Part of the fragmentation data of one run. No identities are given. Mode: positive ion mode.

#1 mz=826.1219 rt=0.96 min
188.0700[30],
205.0948[14],
622.0287[100],
623.0306[13],
624.0447[3]

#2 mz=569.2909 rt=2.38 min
86.0951[7],
164.1073[14],
186.1164[6],
194.1164[8],
196.1309[27],
197.1378[8],
210.1151[10],
230.1347[6],
245.1856[9],
277.1891[6],
323.1960[100],
324.1993[12],
325.2097[8],
353.2085[23],
371.2184[26],
389.2304[16],
390.2313[7],
533.2689[10]

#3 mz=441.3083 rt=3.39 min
70.0637[11],
86.0971[10],
169.1317[5],
199.1779[9],
215.1392[100],
216.1434[17],
227.1774[6],
229.1525[5]

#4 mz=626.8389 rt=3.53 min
110.0688[3],
200.1377[3],
214.1228[4],
215.1371[4],
229.1556[4],
291.9390[3],
323.1767[3],
456.9836[3],
457.9953[3],
478.9931[4],
480.2600[3],
541.0076[5],
542.0128[8],
577.3072[12],
622.0284[5],
623.0334[38],
624.0331[100],
625.0344[12]

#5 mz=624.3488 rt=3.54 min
475.9933[2],
477.9889[4],
540.0062[11],
558.0167[4],
622.0289[100]

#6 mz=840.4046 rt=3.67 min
126.0216[14],
208.0622[2],
319.2423[3],
337.2524[13],
338.2548[4],
355.2635[9],
373.2735[3],
450.2690[2],
462.2683[53],
463.2713[17],
464.2686[4],
480.2780[100],
481.2820[30],
482.2793[8],
498.2884[15],
499.2933[5],
516.2987[8]

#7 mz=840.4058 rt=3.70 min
126.0216[13],
337.2530[8],
355.2639[8],
462.2672[33],
463.2711[10],
464.2712[3],
480.2784[100],
481.2817[29],
482.2806[8],
498.2883[17],
499.2920[5],
516.2993[4]

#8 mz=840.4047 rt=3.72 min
126.0212[18],
319.2417[2],
337.2530[10],
338.2561[3],
355.2635[9],
356.2681[2],
462.2677[37],
463.2702[11],
464.2687[3],
480.2781[100],
481.2810[28],
482.2796[8],
498.2881[12],
499.2911[4],
516.2980[3]

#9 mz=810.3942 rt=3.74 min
126.0210[26],
159.1166[3],
300.1263[2],
319.2401[4],
337.2520[14],
338.2545[5],
355.2611[12],
356.2685[4],
462.2664[39],
463.2715[14],
464.2658[4],
480.2777[100],
481.2809[28],
482.2811[9],
483.2813[2],
498.2878[15],
499.2931[4],
516.2983[3]

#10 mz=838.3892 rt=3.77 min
126.0209[10],
335.2376[18],
336.2404[3],
337.2509[2],
353.2490[11],
354.2502[3],
371.2577[6],
460.2523[21],
461.2542[10],
462.2666[5],
478.2617[45],
479.2660[13],
480.2726[10],
496.2734[100],
497.2762[34],
498.2743[9],
514.2836[19],
515.2870[5]

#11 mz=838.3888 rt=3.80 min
126.0206[14],
335.2348[9],
353.2486[11],
354.2545[2],
371.2593[8],
372.2577[2],
460.2532[10],
461.2566[4],
462.2665[5],
478.2619[24],
479.2663[6],
480.2723[3],
496.2737[100],
497.2771[30],
498.2750[8],
514.2818[4]

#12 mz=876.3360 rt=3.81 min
347.0927[3],
876.3369[100]

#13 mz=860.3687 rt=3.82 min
347.0953[100],
348.0986[13],
349.0980[4],
518.2531[16],
536.2645[22],
537.2610[4],
538.2631[6],
698.3134[6],
735.3538[4]

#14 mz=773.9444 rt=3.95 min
126.0211[15],
159.1157[2],
208.0636[3],
319.2417[4],
337.2527[19],
338.2556[5],
355.2630[14],
356.2658[3],
450.2656[3],
462.2678[54],
463.2704[17],
464.2677[4],
480.2774[100],
481.2816[32],
482.2789[10],
498.2889[8],
499.2923[2],
516.2966[2]

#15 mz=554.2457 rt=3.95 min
494.2299[1],
500.2171[1],
501.2211[1],
518.2244[6],
519.2263[2],
520.2274[1],
524.2402[1],
536.2341[24],
537.2379[6],
538.2332[2],
540.2361[1],
545.2435[2],
545.7480[1],
554.2461[100]

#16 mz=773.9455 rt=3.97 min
126.0211[25],
159.1156[2],
161.1317[2],
208.0640[3],
319.2420[5],
337.2528[18],
338.2559[4],
355.2635[13],
356.2676[3],
450.2670[3],
462.2676[49],
463.2713[14],
464.2683[4],
480.2782[100],
481.2817[29],
482.2793[9],
498.2893[10],
499.2917[3]

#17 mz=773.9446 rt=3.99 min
126.0211[31],
159.1157[3],
161.1317[3],
208.0638[3],
319.2420[4],
337.2527[18],
338.2556[5],
355.2636[14],
356.2673[4],
450.2670[3],
462.2671[49],
463.2704[14],
464.2685[5],
480.2778[100],
481.2817[30],
482.2785[8],
498.2880[12],
499.2911[4]

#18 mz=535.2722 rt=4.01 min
126.0210[32],
148.0030[100],
161.1298[4],
337.2522[15],
355.2639[15],
395.2550[10],
413.2656[13],
462.2658[16],
463.2708[6],
480.2798[16],
481.2804[5],
484.2468[7],
500.2137[7],
502.2588[32],
503.2574[5],
518.2247[25],
519.2280[9],
520.2696[19]

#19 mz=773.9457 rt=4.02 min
126.0213[36],
159.1156[3],
161.1316[3],
208.0629[4],
319.2412[5],
337.2520[20],
338.2553[5],
355.2641[15],
356.2671[4],
450.2673[3],
462.2676[49],
463.2706[15],
464.2699[4],
480.2780[100],
481.2814[28],
482.2799[9],
498.2882[11],
499.2923[4]

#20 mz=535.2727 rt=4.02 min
126.0207[21],
148.0031[100],
159.1175[4],
161.1317[6],
337.2531[13],
355.2642[12],
395.2556[10],
413.2657[11],
462.2682[16],
463.2703[5],
480.2776[17],
484.2504[13],
502.2592[33],
503.2645[9],
518.2243[22],
519.2311[5],
520.2697[26],
521.2722[4]

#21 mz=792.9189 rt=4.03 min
126.0211[66],
337.2520[41],
355.2634[37],
462.2678[64],
463.2692[23],
464.2795[11],
480.2769[100],
481.2819[32],
482.2803[11],
500.2150[42],
501.2167[17],
502.2604[13],
518.2258[40],
519.2289[11],
520.2700[16],
536.2361[31],
537.2346[14],
538.2803[29]

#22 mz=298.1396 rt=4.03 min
95.0858[4],
117.0674[4],
121.0977[4],
133.1041[3],
145.1006[4],
147.1153[4],
157.1015[5],
159.1154[4],
160.1234[4],
163.9685[25],
171.1161[5],
181.9791[71],
199.9896[100],
201.9872[8],
213.1639[4],
215.1777[3],
217.9989[17],
219.9963[3]

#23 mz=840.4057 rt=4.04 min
126.0209[2],
319.2416[3],
337.2522[20],
338.2560[4],
462.2677[100],
463.2706[28],
464.2692[8],
480.2778[26],
481.2816[9],
482.2839[2],
498.2884[14],
499.2911[4],
516.2983[4]

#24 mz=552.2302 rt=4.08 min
126.0175[1],
148.0031[6],
335.2380[2],
478.2630[3],
479.2663[1],
482.2278[1],
500.2445[6],
501.2470[2],
516.2183[2],
518.2525[6],
524.2369[1],
534.2206[6],
535.2252[2],
536.2542[3],
537.2581[1],
543.2221[2],
544.2288[1],
552.2301[100]

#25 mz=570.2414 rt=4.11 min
516.1828[5],
532.1812[4],
534.1937[4],
550.1973[8],
551.2219[4],
552.2224[31],
553.2306[13],
554.2246[4],
561.2312[4],
568.2054[5],
570.2399[100]

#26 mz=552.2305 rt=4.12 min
148.0025[19],
199.1467[5],
478.2588[5],
500.2461[16],
501.2579[6],
518.2258[12],
519.2579[7],
534.2199[6],
536.2357[30],
537.2327[6],
552.2289[100]

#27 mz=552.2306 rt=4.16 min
335.2345[1],
462.2559[1],
506.2246[1],
516.2073[1],
517.2084[1],
518.2141[1],
524.2319[1],
534.2215[8],
535.2242[2],
536.2349[2],
537.2299[1],
543.2229[2],
543.7278[1],
552.2305[100]

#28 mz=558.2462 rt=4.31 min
337.2528[6],
464.2837[5],
501.2166[3],
502.2187[2],
506.2305[3],
519.2305[3],
520.2285[3],
522.2285[4],
524.2402[8],
525.2494[3],
537.2382[10],
538.2361[7],
539.2421[3],
554.2449[10],
555.2490[100],
556.2484[50],
558.2423[12]

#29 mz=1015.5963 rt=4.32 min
337.2523[13],
338.2559[4],
462.2675[100],
463.2702[28],
464.2736[10],
465.2789[2],
480.2785[41],
481.2805[12],
482.2810[4],
498.2882[24],
499.2914[7],
500.2903[2],
516.2985[9],
517.3035[3]

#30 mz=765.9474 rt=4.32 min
126.0213[4],
208.0637[3],
227.1434[3],
319.2416[6],
337.2523[23],
338.2557[7],
462.2673[100],
463.2706[33],
464.2747[13],
465.2830[3],
480.2776[25],
481.2814[8],
482.2825[2],
498.2904[11],
499.2924[4],
516.3007[3]

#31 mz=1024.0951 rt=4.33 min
337.2526[11],
338.2552[3],
462.2671[100],
463.2709[24],
464.2712[7],
480.2774[54],
481.2812[13],
482.2809[4],
498.2885[32],
499.2914[9],
500.2928[2],
516.3008[10],
517.3011[5],
1015.5932[2]

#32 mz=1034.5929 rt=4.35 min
337.2525[11],
338.2556[3],
462.2673[100],
463.2708[31],
464.2684[9],
480.2779[48],
481.2813[15],
482.2793[5],
498.2885[31],
499.2917[10],
500.2896[3],
516.2991[11],
517.3022[4],
1031.5902[7],
1032.5940[5]

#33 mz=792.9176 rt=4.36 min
319.2435[6],
337.2511[24],
338.2561[7],
462.2667[100],
463.2705[34],
464.2691[10],
480.2775[22],
481.2838[5],
498.2886[8],
500.2136[31],
501.2196[7],
518.2246[14],
520.2704[6],
536.2392[7],
538.2801[15],
554.2462[13],
555.2498[6],
560.2621[7]

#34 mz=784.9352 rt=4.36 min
319.2427[6],
337.2522[25],
338.2566[5],
395.2548[8],
413.2662[12],
462.2663[100],
463.2715[30],
464.2687[9],
480.2785[28],
481.2815[6],
484.2479[12],
498.2865[11],
502.2587[19],
520.2711[26],
521.2731[7],
538.2802[76],
539.2839[27],
540.2847[6]

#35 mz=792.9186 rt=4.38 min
319.2409[5],
337.2513[22],
338.2574[6],
462.2668[100],
463.2712[23],
464.2704[7],
480.2798[20],
481.2805[5],
498.2898[5],
500.2139[27],
501.2166[7],
502.2595[7],
518.2260[10],
520.2687[7],
538.2813[20],
554.2443[16],
555.2515[5],
560.2609[7]

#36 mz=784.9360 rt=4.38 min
337.2523[20],
338.2555[8],
395.2551[7],
413.2646[11],
414.2688[5],
462.2669[100],
463.2704[27],
464.2759[7],
480.2785[20],
481.2826[7],
484.2509[9],
498.2891[12],
502.2606[17],
520.2703[25],
521.2714[10],
538.2812[67],
539.2844[16],
540.2805[7]

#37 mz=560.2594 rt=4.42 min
148.0047[3],
337.2497[7],
506.2314[5],
516.1872[3],
524.2401[8],
525.2557[3],
554.2471[11],
555.2482[4],
557.2485[11],
558.2392[10],
560.2619[100]

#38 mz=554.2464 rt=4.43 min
148.0008[1],
500.2148[1],
502.2259[1],
518.2289[3],
520.2659[1],
536.2328[8],
537.2374[3],
538.2487[1],
552.2296[8],
554.2466[100]

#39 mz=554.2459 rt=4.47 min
148.0048[2],
457.3366[2],
518.2217[4],
536.2356[13],
537.2385[4],
551.2163[3],
552.2338[7],
554.2463[100]

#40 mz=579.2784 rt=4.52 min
502.2318[7],
520.2379[45],
521.2464[10],
522.2402[6],
536.2363[7],
537.2389[4],
538.2522[53],
539.2531[16],
540.2468[6],
543.1498[3],
554.2480[17],
555.2495[6],
556.2621[100],
557.2648[26],
558.2649[10],
574.2646[3],
575.2754[3],
577.2875[3]

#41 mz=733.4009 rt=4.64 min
145.0475[2],
163.0591[5],
245.1532[3],
337.2529[4],
355.2635[100],
356.2664[25],
357.2690[4],
373.2738[43],
374.2773[11]

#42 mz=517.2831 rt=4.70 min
126.0194[7],
148.0026[12],
159.1172[5],
161.1333[8],
199.1459[7],
208.0650[8],
213.1638[16],
227.1450[7],
337.2516[21],
353.1435[5],
355.1533[5],
369.1726[6],
462.2673[18],
463.2520[100],
464.2554[31],
465.2552[10],
481.2645[5],
484.2492[7]

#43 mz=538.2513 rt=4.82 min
329.2478[3],
461.3230[3],
465.2484[5],
484.2455[3],
502.2195[3],
518.2199[4],
520.2479[8],
522.2422[5],
524.2411[4],
536.2353[100],
538.2488[54]

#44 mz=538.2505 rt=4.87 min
162.1107[1],
443.1858[1],
502.2299[9],
503.2303[2],
504.2349[1],
505.2326[1],
520.2413[14],
521.2430[5],
522.2475[1],
536.3010[2],
538.2515[100]

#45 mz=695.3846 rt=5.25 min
173.1320[4],
280.0630[13],
337.2518[5],
355.2636[100],
356.2654[36],
357.2716[6],
373.2769[7],
377.0426[4],
395.0524[8],
465.2601[5],
466.2500[5],
481.0834[18],
483.2409[5],
491.2371[11],
500.2540[13],
500.7544[7],
523.0963[5],
691.3715[8]

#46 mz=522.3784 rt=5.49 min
86.0973[8],
132.1014[55],
159.1162[9],
199.1468[13],
209.1310[20],
213.1641[20],
214.1438[21],
227.1404[22],
227.1800[10],
241.1953[8],
295.2050[8],
319.2411[38],
320.2472[11],
337.2518[100],
338.2568[29],
468.3472[96],
469.3485[36],
486.3602[11]

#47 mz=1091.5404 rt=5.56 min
85.0278[2],
101.0217[2],
127.0375[3],
129.0552[4],
145.0494[4],
353.2015[2],
423.3633[4],
424.3600[2],
445.1279[2],
507.1318[8],
508.1335[2],
651.2841[2],
963.4495[2],
1091.5416[100]

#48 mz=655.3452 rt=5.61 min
199.0174[2],
477.2973[100],
478.3002[34],
479.3093[14],
480.3166[3],
495.3057[7],
653.3322[25],
655.3414[10]

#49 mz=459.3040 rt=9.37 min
147.1138[4],
235.0510[68],
236.0513[10],
291.1147[100],
292.1146[14],
347.1774[85],
348.1791[23],
349.1840[5],
403.2400[8],
457.3600[5]

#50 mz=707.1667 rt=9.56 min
167.0526[6],
223.0664[8],
224.0623[5],
225.0531[8],
285.0088[4],
299.0603[15],
300.0654[7],
301.0596[8],
355.0700[12],
356.0718[6],
357.0658[12],
358.0681[5],
359.0298[7],
359.0662[5],
360.0294[6],
361.0257[9],
431.0875[5],
707.1701[100]

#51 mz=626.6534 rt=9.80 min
190.9004[8],
290.9337[3],
351.9575[3],
393.9744[3],
394.9688[3],
414.9837[2],
416.9667[3],
477.9803[4],
478.9899[8],
540.0139[3],
541.0100[16],
542.0148[8],
559.0242[5],
560.0155[4],
622.0306[6],
623.0344[100],
624.0347[83],
625.0466[7]

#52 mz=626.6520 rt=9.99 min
190.9018[8],
285.9515[3],
289.9429[4],
393.9658[4],
414.9787[4],
415.9727[6],
416.9723[3],
476.9784[3],
477.9958[3],
478.9945[6],
540.0073[4],
541.0087[11],
542.0104[6],
559.0211[5],
622.0312[5],
623.0317[100],
624.0327[91],
625.0323[12]

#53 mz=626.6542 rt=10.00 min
190.9028[3],
245.9363[2],
289.9502[3],
394.9660[2],
413.9837[2],
456.9854[3],
457.9942[2],
476.9925[2],
477.9903[5],
478.9876[5],
539.9965[3],
541.0095[16],
542.0091[2],
559.0229[6],
622.0248[4],
623.0313[100],
624.0333[72],
625.0331[9]

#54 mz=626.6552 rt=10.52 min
190.9006[13],
331.9517[6],
332.9659[5],
393.9708[4],
456.9971[4],
476.9987[3],
477.9918[5],
478.9888[6],
540.0054[7],
541.0052[15],
542.0096[9],
559.0172[5],
560.0208[4],
622.0305[6],
623.0312[100],
624.0327[85],
625.0311[9]

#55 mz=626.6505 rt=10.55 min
190.9021[14],
191.9021[5],
289.9429[4],
291.9321[5],
394.9649[3],
415.9806[3],
456.9886[3],
458.9926[3],
479.9946[5],
540.0028[3],
541.0095[15],
542.0089[7],
559.0154[6],
622.0314[5],
623.0325[100],
624.0333[81],
625.0329[7]

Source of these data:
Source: Mus musculus
Mass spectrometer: maXis
Study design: Untargeted LC-MS/MS metabolomics of mouse samples in a study of e-cigarette vapor exposure.
Extract: methanol
Method: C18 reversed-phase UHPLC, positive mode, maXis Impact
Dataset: SEED - - E-cig
MassIVE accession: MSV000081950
